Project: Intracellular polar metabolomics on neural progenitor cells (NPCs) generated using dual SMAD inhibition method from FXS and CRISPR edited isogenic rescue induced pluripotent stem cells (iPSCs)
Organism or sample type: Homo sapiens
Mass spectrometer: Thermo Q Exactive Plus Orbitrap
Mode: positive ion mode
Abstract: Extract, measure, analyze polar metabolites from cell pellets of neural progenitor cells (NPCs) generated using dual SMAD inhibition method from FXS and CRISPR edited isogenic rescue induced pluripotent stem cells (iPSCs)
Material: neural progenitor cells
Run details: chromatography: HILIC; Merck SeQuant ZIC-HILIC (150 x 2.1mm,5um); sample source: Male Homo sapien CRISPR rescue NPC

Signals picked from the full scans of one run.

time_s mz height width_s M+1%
947 197.128 4.0e4 25 -
949 126.103 2.8e5 16 -
949 118.090 6.0e4 22 -
949 236.091 5.8e4 30 -
949 240.142 4.4e4 10 -
950 156.077 4.8e4 33 -
952 234.185 3.7e4 10 -
953 120.091 5.2e4 35 -
953 365.206 4.3e4 14 -
953 147.055 4.3e4 17 -
954 268.059 6.3e4 26 -
954 257.967 6.2e4 89 -
954 81.034 4.0e4 20 -
956 118.091 6.6e4 29 -
956 133.101 4.5e4 52 -
956 163.075 3.8e4 14 -
956 154.072 3.6e4 13 -
956 178.035 3.2e4 12 -
957 88.079 8.2e4 6 -
957 105.106 7.5e4 32 -
957 210.076 5.9e4 58 -
957 236.112 4.8e4 12 -
957 100.040 4.6e4 43 -
959 126.103 2.7e5 10 -
959 271.111 4.2e4 9 -
959 165.070 3.9e4 23 -
960 127.087 5.7e5 33 -
960 91.054 9.1e4 13 -
960 156.149 5.6e4 72 -
960 378.900 5.1e4 9 -
960 146.137 4.7e4 9 -
960 194.129 4.3e4 25 -
962 162.112 9.3e4 13 -
962 145.019 5.6e4 42 -
962 87.056 5.0e4 59 -
962 172.112 5.0e4 7 -
962 116.118 4.8e4 23 -
962 71.061 4.1e4 7 -
963 184.097 6.1e4 19 -
963 148.087 5.3e4 9 -
963 241.118 5.2e4 22 -
963 437.925 4.0e4 19 -
965 346.981 5.1e4 19 -
965 186.112 4.7e4 53 -
965 150.112 4.6e4 26 -
965 206.067 4.2e4 7 -
965 162.102 3.8e4 20 -
965 117.139 3.8e4 12 -
966 99.044 4.9e4 19 -
966 334.961 4.6e4 12 -
966 317.934 3.9e4 13 -
967 234.185 5.1e4 10 -
967 212.084 4.3e4 16 -
970 152.082 5.1e4 89 -
972 210.112 6.2e4 13 -
972 335.944 6.2e4 79 -
972 128.143 4.4e4 29 -
972 165.113 4.3e4 27 -
972 149.096 3.7e4 14 -
973 127.087 5.7e5 6 -
973 279.101 4.9e4 39 -
973 172.112 4.8e4 12 -
973 188.139 3.6e4 10 -
975 75.094 4.7e4 16 -
975 101.116 4.4e4 14 -
975 137.107 4.4e4 20 -
976 250.118 4.6e4 19 -
976 152.107 4.4e4 23 -
976 147.092 4.3e4 7 -
976 114.105 4.2e4 14 -
976 154.097 4.0e4 10 -
978 180.113 4.1e4 9 -
978 195.974 3.6e4 12 -
982 280.162 3.6e4 14 -
983 111.092 6.8e5 26 -
983 156.077 4.7e4 7 -
983 121.076 4.7e4 9 -
